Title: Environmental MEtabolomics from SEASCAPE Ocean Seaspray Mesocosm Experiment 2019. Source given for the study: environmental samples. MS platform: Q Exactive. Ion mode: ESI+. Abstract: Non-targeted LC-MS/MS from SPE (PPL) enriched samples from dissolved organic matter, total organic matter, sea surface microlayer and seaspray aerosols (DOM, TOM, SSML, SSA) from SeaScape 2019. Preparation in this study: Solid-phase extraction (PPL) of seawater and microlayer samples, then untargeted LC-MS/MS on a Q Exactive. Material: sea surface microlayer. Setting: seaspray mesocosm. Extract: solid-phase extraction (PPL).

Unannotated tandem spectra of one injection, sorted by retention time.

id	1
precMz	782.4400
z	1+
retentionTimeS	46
# m/z (Th)  RA
80.9475  406
82.9445  128
196.8646  354
198.8617  416
200.8589  98
254.8233  530
256.8204  999
258.8173  388
314.7790  147
372.7383  94

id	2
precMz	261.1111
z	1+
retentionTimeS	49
# m/z (Th)  RA
91.0027  6
146.9291  6
169.0996  6
215.1053  6
215.1423  6
217.1040  87
219.1336  10
229.0666  15
243.1001  182
261.1089  999

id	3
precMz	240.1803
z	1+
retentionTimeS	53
# m/z (Th)  RA
54.9174  798
100.1393  927
117.9160  786
125.0568  999
237.0181  852

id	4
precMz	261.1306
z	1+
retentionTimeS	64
# m/z (Th)  RA
110.1173  16
139.0858  42
140.0696  28
172.0417  28
187.1112  25
201.1235  77
215.1049  26
219.1331  79
243.0765  26
261.1275  999

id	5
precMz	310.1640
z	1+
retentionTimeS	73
# m/z (Th)  RA
86.0961  652
122.0699  151
152.0693  135
198.0738  165
237.0869  91
265.1166  188
275.1015  226
275.1373  165
293.1108  999
293.1604  399

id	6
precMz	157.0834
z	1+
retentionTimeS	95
# m/z (Th)  RA
97.0282  36
111.0440  44
115.9638  34
126.9551  51
129.0693  47
133.9497  39
133.9747  41
142.0774  52
144.9657  58
157.0836  999

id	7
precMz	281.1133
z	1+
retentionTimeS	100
# m/z (Th)  RA
149.0946  180
151.0741  181
178.0842  203
194.1159  322
224.0896  326
236.1275  999
240.1199  231
264.0850  251
264.1208  192
264.1579  286

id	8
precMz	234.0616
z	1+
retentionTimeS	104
# m/z (Th)  RA
108.9578  8
116.0523  18
135.9451  33
153.9559  21
159.9813  8
161.9608  13
206.0300  15
206.0816  9
206.1178  7
234.0612  999

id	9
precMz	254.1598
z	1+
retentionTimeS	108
# m/z (Th)  RA
55.9051  398
75.0039  649
128.0702  594
149.9838  411
160.8129  368
166.0860  586
194.1169  425
198.0890  426
236.0912  999
236.1639  760

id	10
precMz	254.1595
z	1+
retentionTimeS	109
# m/z (Th)  RA
59.9416  457
152.0180  460
187.1249  422
194.1533  521
236.0912  928
236.1631  999

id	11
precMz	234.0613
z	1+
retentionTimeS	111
# m/z (Th)  RA
116.0517  11
135.9452  69
141.9701  11
153.9559  56
159.9802  17
161.9601  22
206.0291  14
206.0804  11
216.0999  14
234.0612  999

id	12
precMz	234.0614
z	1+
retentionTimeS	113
# m/z (Th)  RA
125.9602  45
135.9449  245
141.1088  29
141.9707  68
153.9554  197
159.9808  74
161.9602  87
188.1066  44
216.1006  57
234.0607  999

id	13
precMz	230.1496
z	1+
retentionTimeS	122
# m/z (Th)  RA
63.0885  23
72.8851  23
77.1129  22
125.0863  25
170.0796  25
198.1487  78
230.1509  999

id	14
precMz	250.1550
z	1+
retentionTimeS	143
# m/z (Th)  RA
122.0592  28
160.0392  149
174.1543  20
178.0836  29
204.1002  25
205.0969  876
222.1111  28
232.0943  28
232.1150  85
250.1531  999

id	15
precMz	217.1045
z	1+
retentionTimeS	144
# m/z (Th)  RA
125.0159  22
143.0843  27
155.0684  27
163.0381  27
171.0791  30
171.1159  24
189.0661  116
189.0895  25
199.1106  25
217.1046  999

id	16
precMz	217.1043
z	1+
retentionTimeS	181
# m/z (Th)  RA
143.0855  24
161.0959  31
171.0804  25
171.1172  15
175.0747  25
189.0540  22
189.0907  28
199.0746  22
199.1094  24
217.1046  999

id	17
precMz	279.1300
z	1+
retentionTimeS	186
# m/z (Th)  RA
137.0957  38
147.0915  999
149.0229  54
185.1188  29
219.0557  124
234.1120  43
248.0618  26
261.1241  135
262.1079  45
266.0323  27

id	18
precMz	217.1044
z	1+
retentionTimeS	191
# m/z (Th)  RA
131.0847  22
143.0839  32
161.0578  28
171.0789  26
171.1147  38
175.0738  17
189.0524  15
189.0891  35
199.1085  24
217.1044  999

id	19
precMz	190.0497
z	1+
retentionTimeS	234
# m/z (Th)  RA
162.0548  999
190.0497  770

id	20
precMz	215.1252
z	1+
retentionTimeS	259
# m/z (Th)  RA
129.0545  18
131.0851  12
157.0492  37
159.0800  22
159.1175  18
164.9806  12
169.1009  18
173.0953  18
187.0747  25
215.1251  999

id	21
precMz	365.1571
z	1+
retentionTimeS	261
# m/z (Th)  RA
233.0695  76
251.0804  54
257.1168  50
277.0962  98
319.1292  60
321.1226  92
333.1400  50
347.1208  84
347.1666  488
365.1575  999

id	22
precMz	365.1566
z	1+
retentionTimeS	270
# m/z (Th)  RA
207.0541  53
217.0827  19
233.0697  106
235.0940  20
251.0800  66
277.0943  76
321.1211  104
347.1190  28
347.1669  110
365.1558  999

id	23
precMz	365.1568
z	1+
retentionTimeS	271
# m/z (Th)  RA
207.0541  65
233.0685  111
251.0787  80
277.0957  138
301.1102  31
319.1269  33
321.1206  91
347.1208  53
347.1640  92
365.1559  999

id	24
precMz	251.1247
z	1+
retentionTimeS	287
# m/z (Th)  RA
163.0750  75
191.0691  71
191.1052  63
193.0491  69
205.0849  67
205.1215  91
206.1164  75
223.1104  80
224.0909  80
251.1233  999

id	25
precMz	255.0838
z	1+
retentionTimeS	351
# m/z (Th)  RA
95.9249  71
191.1059  126
199.0733  106
199.1105  107
209.1315  158
213.0897  102
227.1054  156
227.1430  105
237.1255  108
255.0801  999

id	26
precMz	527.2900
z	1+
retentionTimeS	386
# m/z (Th)  RA
526.2910  205
527.2932  999

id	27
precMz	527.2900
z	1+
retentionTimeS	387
# m/z (Th)  RA
526.2903  226
527.2927  999

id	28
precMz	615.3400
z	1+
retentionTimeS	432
# m/z (Th)  RA
614.3438  122
615.3454  999

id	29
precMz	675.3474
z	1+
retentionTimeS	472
# m/z (Th)  RA
135.0670  30
144.9785  31
176.1065  999
177.1135  157
206.1168  199
213.1686  32
234.1125  114
601.3461  831
603.9748  37
675.3466  462

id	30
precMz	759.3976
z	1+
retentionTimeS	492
# m/z (Th)  RA
72.9287  35
74.0634  32
100.9359  37
127.1204  35
220.7759  32
241.8592  32
253.1745  33
561.6155  32
701.3933  251
759.3979  999

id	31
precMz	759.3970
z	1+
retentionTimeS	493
# m/z (Th)  RA
104.9393  49
139.0295  49
151.0732  61
152.9785  44
156.8294  46
340.4051  50
360.9571  50
527.2979  46
701.3914  287
759.3960  999

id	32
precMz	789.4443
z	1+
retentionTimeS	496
# m/z (Th)  RA
789.4434  999

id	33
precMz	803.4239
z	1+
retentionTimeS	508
# m/z (Th)  RA
109.8909  33
112.1175  35
144.8417  33
500.3408  31
584.1988  32
703.4307  49
742.4335  32
745.4233  204
746.4268  34
803.4241  999

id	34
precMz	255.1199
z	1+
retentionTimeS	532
# m/z (Th)  RA
67.9004  10
79.8902  10
79.9774  10
81.9329  10
114.8392  10
150.9947  10
227.1064  18
227.1434  10
237.1606  52
255.1198  999

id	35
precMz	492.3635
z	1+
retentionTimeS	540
# m/z (Th)  RA
253.2272  132
270.2536  110
300.2642  318
330.2761  96
406.3072  47
416.3133  73
424.3169  72
442.3271  999
460.3375  856
492.3636  338

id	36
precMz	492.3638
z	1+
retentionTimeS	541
# m/z (Th)  RA
253.2276  116
270.2542  102
300.2642  334
330.2764  76
345.2506  41
416.3130  78
424.3150  76
442.3272  999
460.3377  822
492.3652  308

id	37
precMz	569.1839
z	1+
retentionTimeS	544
# m/z (Th)  RA
148.0794  59
186.7745  58
199.0588  219
209.7582  68
365.1198  999
391.1362  273
412.3039  62
481.1277  94
505.4509  58
569.1841  470

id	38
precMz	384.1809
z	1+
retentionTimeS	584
# m/z (Th)  RA
53.0652  41
72.8809  43
113.8888  42
148.0576  45
195.8890  43
259.3141  41
306.1645  109
320.1828  886
352.6979  44
384.1811  999

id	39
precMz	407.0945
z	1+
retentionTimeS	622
# m/z (Th)  RA
114.9425  30
186.2217  75
276.9001  44
291.0456  35
293.7556  44
305.0648  34
335.1100  217
349.0896  999
349.1266  348
407.0904  874

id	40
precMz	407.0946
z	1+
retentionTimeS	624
# m/z (Th)  RA
151.1256  24
167.0699  26
184.0271  24
186.2214  77
241.9605  27
291.0476  60
300.1655  29
335.1097  408
349.0890  999
349.1259  555

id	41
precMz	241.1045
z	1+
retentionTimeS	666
# m/z (Th)  RA
57.9604  23
90.0718  24
95.9615  23
119.0201  23
130.0715  24
149.1318  38
185.0961  37
213.1269  50
223.1096  36
241.1038  999

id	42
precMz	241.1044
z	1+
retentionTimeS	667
# m/z (Th)  RA
134.9807  44
149.1318  68
167.0843  29
170.1501  31
195.1165  54
199.0755  32
199.1116  53
213.1268  53
214.0215  29
241.1042  999

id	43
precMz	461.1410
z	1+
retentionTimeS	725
# m/z (Th)  RA
193.0488  85
217.0847  49
255.0844  54
277.0665  154
323.1468  114
345.1315  83
363.1408  712
375.0679  433
389.2502  500
461.1377  999

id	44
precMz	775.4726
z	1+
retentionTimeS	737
# m/z (Th)  RA
248.2006  168
308.2211  101
643.4122  107
647.3596  106
661.4228  146
679.4312  507
697.4402  999
739.4571  186
757.4621  460
775.4614  111

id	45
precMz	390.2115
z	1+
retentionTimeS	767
# m/z (Th)  RA
51.9498  255
62.0271  261
64.0865  280
69.0332  999
155.0700  486
190.8894  266
352.2823  283

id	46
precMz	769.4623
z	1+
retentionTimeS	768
# m/z (Th)  RA
248.2002  77
655.4099  78
673.4238  177
674.4246  113
691.4299  492
692.4288  215
709.4406  999
710.4435  491
751.4423  90
769.4621  754

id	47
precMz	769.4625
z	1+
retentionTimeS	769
# m/z (Th)  RA
248.2003  75
673.4203  220
674.4193  126
691.4307  522
692.4351  287
709.4412  999
710.4441  641
751.4540  103
752.4531  75
769.4613  849

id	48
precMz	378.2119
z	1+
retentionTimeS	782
# m/z (Th)  RA
149.0231  999
150.0265  742
163.8805  200
193.0488  638
194.0527  759
201.1117  389
215.1278  444
266.7189  124
354.3270  115
362.7908  124

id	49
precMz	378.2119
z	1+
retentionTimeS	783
# m/z (Th)  RA
69.0694  107
86.9938  59
149.0229  999
150.0264  830
162.0449  70
193.0493  722
194.0522  811
215.0119  59
216.1031  58
236.1001  61

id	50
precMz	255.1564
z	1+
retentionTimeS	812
# m/z (Th)  RA
56.9599  17
87.0092  18
91.1081  20
122.1412  18
213.1242  21
255.1563  999

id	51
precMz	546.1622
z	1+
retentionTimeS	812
# m/z (Th)  RA
62.0800  41
129.9129  37
320.1824  73
330.1685  59
335.8953  41
402.1890  140
474.2091  299
481.3855  38
510.1855  999
546.1629  575

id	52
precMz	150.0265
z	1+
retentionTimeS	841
# m/z (Th)  RA
66.0416  7
94.0363  8
121.0279  16
122.0315  127
150.0265  999

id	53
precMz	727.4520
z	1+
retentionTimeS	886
# m/z (Th)  RA
98.0956  171
111.9939  98
248.1989  230
387.2635  415
405.2760  456
450.9622  74
641.3892  175
659.4040  374
677.4142  772
695.4276  999

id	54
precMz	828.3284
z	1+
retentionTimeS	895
# m/z (Th)  RA
304.1654  106
344.1956  116
356.2329  767
455.2920  47
456.2838  122
584.3655  45
656.4259  95
682.4034  68
700.4154  999
713.5102  44

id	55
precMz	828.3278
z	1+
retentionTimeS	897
# m/z (Th)  RA
281.9806  69
339.8317  67
344.1944  162
356.2330  772
377.3069  71
414.2392  73
456.2813  163
584.3672  73
656.4266  94
700.4145  999

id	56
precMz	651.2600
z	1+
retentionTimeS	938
# m/z (Th)  RA
336.1204  702
337.1237  999
338.1264  709

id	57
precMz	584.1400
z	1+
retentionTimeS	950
# m/z (Th)  RA
320.1837  164
330.1665  114
343.0912  119
402.1886  197
456.1909  109
474.2095  449
510.1853  999
512.1838  441
546.1619  387
548.1595  708

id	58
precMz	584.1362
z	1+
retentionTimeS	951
# m/z (Th)  RA
320.1817  174
330.1669  114
343.0907  177
402.1858  158
474.2101  661
492.1704  113
510.1870  999
512.1848  566
546.1607  369
548.1599  882

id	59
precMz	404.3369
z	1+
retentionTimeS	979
# m/z (Th)  RA
82.0485  62
89.0588  92
95.0844  110
107.0844  97
121.0998  215
135.1166  999
149.1313  145
151.0952  98
153.1255  113
308.7061  72

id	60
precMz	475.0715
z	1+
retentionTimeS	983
# m/z (Th)  RA
139.0721  85
155.0669  65
197.1140  27
213.1093  96
255.1556  131
271.1518  37
313.1982  999
383.0689  147
465.8688  23
475.0728  193

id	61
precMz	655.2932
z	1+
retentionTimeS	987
# m/z (Th)  RA
141.0921  67
201.1117  130
287.1477  78
369.1502  339
423.1967  193
455.1871  348
509.2353  121
527.2406  85
569.2583  277
655.2927  999

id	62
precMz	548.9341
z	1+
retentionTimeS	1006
# m/z (Th)  RA
169.0122  83
174.0670  180
175.0742  67
204.8558  29
282.3333  25
299.9636  326
300.9711  171
363.4387  36
365.4153  27
468.9776  999

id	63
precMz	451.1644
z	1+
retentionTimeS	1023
# m/z (Th)  RA
83.0482  117
117.0098  170
165.0309  415
175.0153  259
231.0756  93
275.0675  205
321.0281  126
331.1299  999
377.0907  403
395.1038  182

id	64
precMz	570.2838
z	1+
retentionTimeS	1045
# m/z (Th)  RA
55.9341  318
90.9473  619
108.9580  556
123.9451  357
151.9764  291
155.9863  453
252.0796  999
270.0891  640
284.0706  518
312.1020  363

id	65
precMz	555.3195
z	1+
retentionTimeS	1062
# m/z (Th)  RA
185.0116  152
203.0223  999
221.0329  968
226.0383  90
239.0447  32
244.0487  44
297.1366  38
315.1471  416
331.0710  29
333.1579  640

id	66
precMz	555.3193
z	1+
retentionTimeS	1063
# m/z (Th)  RA
185.0105  130
203.0224  938
221.0329  999
226.0385  91
244.0477  48
266.2111  91
315.1472  345
333.1581  573
495.3737  56
513.3873  84

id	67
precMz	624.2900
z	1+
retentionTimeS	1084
# m/z (Th)  RA
138.0907  26
147.1166  25
156.1015  203
434.2630  114
452.2719  108
490.2898  79
508.2998  352
524.3151  29
526.3106  999
624.2882  43

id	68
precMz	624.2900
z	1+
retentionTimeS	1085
# m/z (Th)  RA
110.0961  32
147.1162  33
156.1015  224
434.2626  108
452.2714  126
490.2881  96
508.3000  370
526.3102  999
606.2758  32
624.2869  37

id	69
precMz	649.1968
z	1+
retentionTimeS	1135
# m/z (Th)  RA
139.0729  158
155.0679  104
213.1095  84
271.1515  70
371.2409  74
429.2819  174
485.3037  67
487.3239  999
557.1953  43
649.1953  142

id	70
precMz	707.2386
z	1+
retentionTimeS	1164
# m/z (Th)  RA
139.0726  142
155.0674  87
213.1092  132
329.1933  82
445.2791  80
487.3232  187
523.2957  59
543.3499  66
545.3647  999
707.2380  120

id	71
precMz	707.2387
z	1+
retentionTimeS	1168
# m/z (Th)  RA
139.0728  125
155.0678  86
213.1096  133
271.1486  60
329.1955  69
445.2801  78
487.3225  237
543.3480  73
545.3652  999
707.2372  115

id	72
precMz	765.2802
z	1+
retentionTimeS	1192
# m/z (Th)  RA
139.0726  173
155.0672  145
213.1093  136
255.1567  85
271.1505  87
329.1922  98
387.2344  80
545.3645  207
603.4066  999
765.2851  155

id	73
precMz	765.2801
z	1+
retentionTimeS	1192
# m/z (Th)  RA
139.0725  184
155.0669  128
213.1091  112
271.1512  181
387.2313  104
487.3184  100
503.3145  130
545.3638  240
603.4066  999
765.2802  173

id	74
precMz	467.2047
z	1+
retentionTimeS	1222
# m/z (Th)  RA
62.9816  45
198.9645  999
242.9542  587
273.1048  24
311.0896  703
337.0719  32
355.0794  720
467.2047  271

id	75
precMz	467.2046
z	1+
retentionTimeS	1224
# m/z (Th)  RA
62.9814  44
198.9644  999
224.9429  20
242.9542  625
283.9755  20
311.0895  691
329.0966  31
355.0790  777
467.2041  264

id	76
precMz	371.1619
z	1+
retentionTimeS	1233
# m/z (Th)  RA
53.9574  48
91.1217  48
127.1186  52
146.1011  51
221.8275  54
247.7673  60
295.1203  64
328.0043  60
344.1487  59
371.1622  999

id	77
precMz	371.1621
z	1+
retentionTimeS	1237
# m/z (Th)  RA
76.9680  47
88.0131  39
89.0591  73
114.9684  40
149.0965  41
163.1599  42
188.9939  41
327.9012  47
349.7690  42
371.1621  999

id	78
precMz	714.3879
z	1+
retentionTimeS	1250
# m/z (Th)  RA
83.0488  162
181.0257  303
189.0305  85
227.0463  84
245.0931  116
283.1092  158
313.1192  515
369.1818  999
557.2051  167
613.2675  95

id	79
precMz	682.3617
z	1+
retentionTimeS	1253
# m/z (Th)  RA
147.1166  189
239.0447  168
337.0228  805
393.0854  981
394.0847  132
469.1177  222
525.1785  848
526.1819  567
581.2399  999
582.2457  521

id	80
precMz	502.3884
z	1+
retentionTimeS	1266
# m/z (Th)  RA
57.0694  50
151.1478  35
167.1415  50
195.1378  126
243.1362  44
297.1819  45
327.1947  102
353.2471  999
355.2621  41
439.3198  645

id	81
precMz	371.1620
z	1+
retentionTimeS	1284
# m/z (Th)  RA
61.9370  29
67.9270  30
89.0593  30
124.1075  27
153.9286  30
189.9112  30
191.8607  27
225.2417  27
307.0698  27
371.1627  999

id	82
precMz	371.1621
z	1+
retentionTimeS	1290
# m/z (Th)  RA
61.0397  28
62.0595  32
89.0596  61
190.1646  29
197.1043  28
206.0747  30
232.2811  32
239.2445  31
273.7805  44
371.1628  999

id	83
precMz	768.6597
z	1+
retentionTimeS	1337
# m/z (Th)  RA
83.0845  44
97.1002  58
126.0548  323
171.1361  94
210.9553  51
255.2310  135
348.3237  88
358.3073  94
376.3203  999
768.6515  96

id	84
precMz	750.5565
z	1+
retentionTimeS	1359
# m/z (Th)  RA
71.0855  92
127.1190  62
197.8229  62
327.0781  999
341.3100  65
355.9638  61
390.7511  60
453.2191  901
579.3606  460
588.4899  64

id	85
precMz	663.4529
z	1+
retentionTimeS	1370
# m/z (Th)  RA
327.0768  45
383.1401  272
439.2023  776
495.2650  999
551.3275  62

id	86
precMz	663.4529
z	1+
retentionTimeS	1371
# m/z (Th)  RA
327.0778  48
383.1404  253
439.2027  775
495.2653  999
551.3278  62

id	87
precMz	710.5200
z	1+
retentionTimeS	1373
# m/z (Th)  RA
384.1442  87
439.2030  139
440.2061  319
441.2098  272
495.2652  230
496.2693  999
497.2721  983
552.3301  149
553.3347  302
609.3962  43

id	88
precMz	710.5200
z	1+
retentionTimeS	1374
# m/z (Th)  RA
171.1363  65
384.1409  74
439.2048  120
440.2068  341
441.2092  284
495.2652  234
496.2682  890
497.2718  999
552.3339  143
553.3331  307

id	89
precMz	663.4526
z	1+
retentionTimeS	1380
# m/z (Th)  RA
327.0788  47
383.1404  259
439.2026  776
495.2650  999
551.3236  54

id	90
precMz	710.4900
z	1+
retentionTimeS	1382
# m/z (Th)  RA
440.2053  359
441.2075  220
479.2333  372
495.2651  269
496.2687  888
497.2747  999
535.2957  401
553.3315  289
591.3544  377
647.4173  264

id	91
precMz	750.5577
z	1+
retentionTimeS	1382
# m/z (Th)  RA
57.0695  49
71.0854  120
85.1004  73
327.0781  999
414.6737  38
453.2180  940
515.6042  35
579.3588  397
657.6024  35
705.4960  76

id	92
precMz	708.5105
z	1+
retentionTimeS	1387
# m/z (Th)  RA
383.1420  68
439.2026  363
495.2656  999
551.3276  215
607.3824  24

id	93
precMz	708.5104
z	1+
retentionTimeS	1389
# m/z (Th)  RA
275.9668  21
383.1385  61
439.2032  319
495.2652  999
551.3290  190

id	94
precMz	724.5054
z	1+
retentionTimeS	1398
# m/z (Th)  RA
383.1411  183
437.1884  74
439.2028  582
455.1970  201
493.2489  276
495.2654  300
511.2590  999
529.2681  58
549.3124  155
567.3249  239

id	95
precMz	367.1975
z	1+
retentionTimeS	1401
# m/z (Th)  RA
71.8873  37
123.0202  38
124.9370  333
142.9480  256
146.8897  40
171.8061  36
184.0474  37
255.0728  491
354.1149  41
367.1985  999

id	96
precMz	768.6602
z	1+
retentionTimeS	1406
# m/z (Th)  RA
97.1003  107
111.1160  55
126.0549  307
135.0535  35
236.8696  36
348.3237  100
358.3070  63
376.3210  999
753.9651  44
768.6570  120

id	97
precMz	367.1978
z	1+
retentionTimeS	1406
# m/z (Th)  RA
61.0102  26
80.0045  30
112.0403  29
124.9373  260
142.9478  205
228.8256  30
255.0727  503
367.1983  999

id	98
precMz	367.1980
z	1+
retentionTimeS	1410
# m/z (Th)  RA
58.9791  35
72.9965  29
76.9784  33
124.9373  246
132.8872  34
142.9474  206
159.9402  34
255.0727  530
286.7392  36
367.1976  999

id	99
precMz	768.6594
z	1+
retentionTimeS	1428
# m/z (Th)  RA
83.0851  50
126.0546  365
314.9449  50
348.3247  93
376.3204  999
613.3120  46
651.0056  46
663.3026  60
716.9905  66
768.6582  111

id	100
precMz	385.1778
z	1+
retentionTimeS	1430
# m/z (Th)  RA
161.8772  51
219.7682  39
273.1081  45
279.3394  45
290.0793  40
327.8996  45
359.3358  42
360.3877  42
368.6610  39
385.1786  999

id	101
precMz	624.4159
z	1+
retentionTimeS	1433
# m/z (Th)  RA
71.0850  102
85.1003  52
110.0933  29
139.0820  42
327.0773  999
453.2184  436
459.1031  30
466.6950  30
487.4809  34
579.3501  87

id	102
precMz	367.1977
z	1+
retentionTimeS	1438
# m/z (Th)  RA
61.0006  35
93.0524  33
117.9839  31
124.9370  213
130.8914  32
137.9160  33
142.9476  135
197.8306  34
255.0721  398
367.1984  999

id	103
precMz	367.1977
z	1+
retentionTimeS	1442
# m/z (Th)  RA
104.0142  34
124.9370  226
128.1014  32
142.9473  155
151.0432  35
255.0724  364
278.8226  34
354.2903  33
364.8578  32
367.1982  999

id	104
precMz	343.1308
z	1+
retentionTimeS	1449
# m/z (Th)  RA
52.9104  70
102.0662  69
155.8600  67
343.1314  999

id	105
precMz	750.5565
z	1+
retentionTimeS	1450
# m/z (Th)  RA
71.0851  156
85.1004  98
137.0204  35
251.0437  51
327.0771  999
453.2178  827
490.2120  33
531.7133  33
579.3564  321
705.4948  54

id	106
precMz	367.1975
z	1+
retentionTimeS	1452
# m/z (Th)  RA
66.0215  38
73.8811  41
91.0272  37
116.0201  41
124.9371  201
142.9476  135
219.1763  54
255.0726  392
289.3114  40
367.1983  999

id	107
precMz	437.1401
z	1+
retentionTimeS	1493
# m/z (Th)  RA
191.0363  542
205.0520  258
207.0312  379
232.0759  478
233.0833  999
246.0911  767
247.0988  253
334.1672  571
414.1237  299
432.1342  560

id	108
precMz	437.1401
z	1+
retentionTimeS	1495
# m/z (Th)  RA
191.0364  523
207.0312  355
219.0677  288
232.0759  622
233.0833  999
246.0912  755
247.0990  238
334.1673  539
414.1241  326
432.1345  605

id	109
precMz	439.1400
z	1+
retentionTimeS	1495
# m/z (Th)  RA
193.0316  524
209.0265  316
221.0628  322
234.0706  553
235.0783  999
248.0862  752
249.0947  209
336.1620  506
416.1198  294
434.1296  652

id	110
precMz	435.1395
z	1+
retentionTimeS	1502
# m/z (Th)  RA
269.0970  72
351.0688  86
367.0648  141
369.0797  283
379.0856  62
389.1071  343
392.0948  69
407.1178  999
412.1236  349
430.1336  166

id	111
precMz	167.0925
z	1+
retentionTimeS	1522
# m/z (Th)  RA
79.0541  141
81.0444  95
121.0643  65
122.0710  540
125.0819  999
139.0975  523
149.0230  109
149.0957  76
150.0655  76
167.0943  964

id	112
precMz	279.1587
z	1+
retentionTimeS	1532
# m/z (Th)  RA
86.0972  374
97.0955  317
149.0224  999
154.0993  367
175.0726  520
183.8072  505
219.0567  535
235.2253  318
258.8654  317
260.8631  594
